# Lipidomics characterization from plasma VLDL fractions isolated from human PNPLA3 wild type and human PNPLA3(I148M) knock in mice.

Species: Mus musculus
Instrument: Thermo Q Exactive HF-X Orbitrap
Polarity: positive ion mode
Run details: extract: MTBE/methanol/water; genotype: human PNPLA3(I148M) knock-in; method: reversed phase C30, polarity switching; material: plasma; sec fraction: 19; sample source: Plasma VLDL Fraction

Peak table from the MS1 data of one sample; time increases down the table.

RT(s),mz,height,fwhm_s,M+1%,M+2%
1428,328.2844,1.1e5,8,-,-
1429,1021.0996,2.1e5,10,-,-
1429,209.1649,1.8e5,44,-,-
1429,263.1866,1.7e5,26,-,-
1429,691.6119,1.5e5,16,-,-
1429,293.1970,1.5e5,15,-,-
1429,339.2137,1.4e5,11,-,-
1429,577.5695,1.4e5,7,-,-
1429,706.6428,1.2e5,11,-,-
1429,211.1805,2.9e5,220,-,-
1429,338.2175,2.1e5,13,-,-
1429,339.1774,2.0e5,62,-,-
1429,668.6186,1.8e5,16,-,-
1429,381.3404,1.7e5,27,-,-
1429,293.1721,1.5e5,8,-,-
1429,357.1520,1.4e5,13,-,-
1429,706.5940,1.3e5,8,-,-
1429,323.2443,1.1e5,5,-,-
1430,309.1535,1.7e5,6,-,-
1430,282.1919,1.4e5,8,-,-
1430,225.2073,1.3e5,11,-,-
1430,233.2012,1.2e5,12,-,-
1431,686.4396,2.0e5,111,-,-
1431,965.0363,1.5e5,20,-,-
1432,215.1755,2.2e5,148,-,-
1432,224.8332,1.7e5,12,-,-
1433,244.1405,2.1e5,108,-,-
1433,419.3150,1.8e5,13,-,-
1433,466.3755,1.6e5,6,-,-
1433,228.1455,1.6e5,10,-,-
1433,875.7552,1.4e5,11,-,-
1434,666.6027,1.5e5,9,-,-
1434,798.7201,1.3e5,7,-,-
1435,257.0704,1.1e5,8,-,-
1436,278.2689,1.7e5,33,-,-
1437,283.1873,1.8e5,42,-,-
1437,245.1607,1.5e5,10,-,-
1438,769.6936,1.7e5,8,-,-
1439,894.8846,4.1e5,6,71,-
1439,393.2975,1.3e5,9,-,-
